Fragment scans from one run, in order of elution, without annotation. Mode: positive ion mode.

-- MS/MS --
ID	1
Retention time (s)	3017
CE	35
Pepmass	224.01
94.94 (59)
113.76 (43)
178.12 (25)
182.10 (66)
182.96 (999)
195.35 (22)
196.28 (123)
200.84 (51)
207.04 (484)
210.19 (32)

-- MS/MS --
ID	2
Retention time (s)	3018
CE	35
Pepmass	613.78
567.77 (390)
576.94 (999)

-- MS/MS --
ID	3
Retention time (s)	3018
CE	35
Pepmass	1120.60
777.97 (999)
1116.90 (668)

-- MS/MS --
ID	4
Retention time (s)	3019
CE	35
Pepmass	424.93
122.94 (126)
245.02 (76)
261.99 (145)
308.26 (136)
309.38 (151)
337.30 (375)
341.26 (825)
349.02 (177)
365.31 (109)
379.30 (144)
383.65 (59)
397.23 (229)
403.35 (999)
406.78 (845)
416.00 (151)

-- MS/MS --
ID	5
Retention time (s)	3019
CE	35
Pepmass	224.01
67.94 (55)
178.13 (65)
179.03 (84)
182.94 (999)
185.79 (23)
196.19 (29)
200.83 (77)
203.11 (94)
206.05 (198)
207.19 (402)

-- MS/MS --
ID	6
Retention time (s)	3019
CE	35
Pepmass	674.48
250.90 (275)
627.89 (442)
655.81 (999)

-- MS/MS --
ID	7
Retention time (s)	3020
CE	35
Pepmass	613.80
220.09 (460)
415.37 (215)
569.54 (275)
595.46 (999)
596.52 (606)

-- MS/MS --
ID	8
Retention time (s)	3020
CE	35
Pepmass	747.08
682.98 (747)
691.01 (999)

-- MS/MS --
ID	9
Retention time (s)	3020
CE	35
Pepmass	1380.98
1168.43 (801)
1262.43 (999)

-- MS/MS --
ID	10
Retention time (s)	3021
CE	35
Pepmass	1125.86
324.88 (669)
979.04 (737)
1057.28 (999)

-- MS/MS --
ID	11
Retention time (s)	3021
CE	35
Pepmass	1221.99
585.50 (58)
706.96 (110)
737.29 (250)
766.41 (92)
878.01 (247)
880.64 (225)
978.18 (71)
990.10 (999)
1090.29 (729)
1090.95 (58)
1221.99 (509)

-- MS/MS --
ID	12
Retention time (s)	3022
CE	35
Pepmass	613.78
373.97 (999)
407.14 (452)
594.66 (910)
596.56 (627)

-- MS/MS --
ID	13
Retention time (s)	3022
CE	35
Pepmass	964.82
584.15 (999)
674.20 (833)

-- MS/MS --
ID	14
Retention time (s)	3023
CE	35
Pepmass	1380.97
720.58 (999)
899.61 (994)

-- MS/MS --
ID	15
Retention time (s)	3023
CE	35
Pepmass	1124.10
749.49 (999)
1094.42 (539)

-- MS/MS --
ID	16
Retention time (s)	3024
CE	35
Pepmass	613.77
392.07 (500)
446.03 (999)
595.51 (549)
596.25 (549)
612.10 (526)

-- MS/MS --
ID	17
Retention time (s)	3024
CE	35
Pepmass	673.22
475.92 (999)
617.49 (800)

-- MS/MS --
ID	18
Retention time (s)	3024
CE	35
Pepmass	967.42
771.48 (999)

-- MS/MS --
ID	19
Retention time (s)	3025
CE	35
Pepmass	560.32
345.32 (417)
485.24 (249)
524.30 (999)
531.25 (310)
542.02 (555)
543.14 (725)

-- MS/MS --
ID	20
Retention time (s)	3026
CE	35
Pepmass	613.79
181.23 (124)
229.05 (186)
445.38 (136)
554.20 (655)
556.12 (298)
577.45 (186)
594.85 (999)
613.75 (215)

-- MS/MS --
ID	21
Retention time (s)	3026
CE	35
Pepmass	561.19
287.33 (124)
314.57 (337)
320.95 (474)
396.94 (446)
478.54 (444)
505.91 (693)
527.08 (871)
530.00 (760)
536.75 (581)
543.02 (999)

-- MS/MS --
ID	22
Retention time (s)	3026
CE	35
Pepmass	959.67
649.49 (91)
877.03 (999)
918.20 (247)

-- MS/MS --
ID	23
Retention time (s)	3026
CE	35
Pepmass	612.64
468.99 (214)
499.18 (247)
537.19 (739)
567.29 (361)
576.43 (656)
584.04 (999)
595.20 (900)

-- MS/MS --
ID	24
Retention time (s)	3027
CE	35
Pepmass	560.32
280.92 (368)
399.13 (510)
522.01 (522)
552.74 (999)

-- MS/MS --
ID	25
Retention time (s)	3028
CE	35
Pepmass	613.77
287.41 (400)
515.11 (201)
553.77 (578)
596.24 (999)

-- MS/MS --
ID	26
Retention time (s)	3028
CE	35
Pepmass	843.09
460.61 (215)
589.59 (701)
635.57 (339)
769.14 (999)

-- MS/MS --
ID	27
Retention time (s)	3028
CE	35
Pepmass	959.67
541.46 (461)
652.15 (644)
774.66 (373)
959.87 (999)

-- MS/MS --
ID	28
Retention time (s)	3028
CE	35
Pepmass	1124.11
824.65 (366)
991.91 (757)
1038.19 (999)

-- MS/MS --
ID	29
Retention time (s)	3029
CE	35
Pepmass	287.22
199.13 (366)
209.22 (342)
225.19 (779)
227.30 (999)
242.80 (357)
245.96 (549)
269.35 (778)

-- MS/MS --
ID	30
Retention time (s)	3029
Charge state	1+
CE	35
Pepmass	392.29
101.54 (79)
122.13 (543)
136.95 (406)
140.93 (105)
145.20 (122)
149.04 (338)
150.07 (999)
166.96 (372)
167.99 (450)
190.89 (87)
200.87 (88)
207.01 (134)
261.35 (79)
278.99 (683)
279.94 (835)
281.16 (87)
284.29 (337)
291.97 (339)
304.29 (126)
333.42 (166)
338.36 (139)
339.51 (131)
341.43 (88)
343.17 (131)
347.56 (469)
357.02 (330)
361.17 (97)
374.82 (692)

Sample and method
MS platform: LTQ-FT (Thermo Fisher Scientific)
Sample: blank injection
Title: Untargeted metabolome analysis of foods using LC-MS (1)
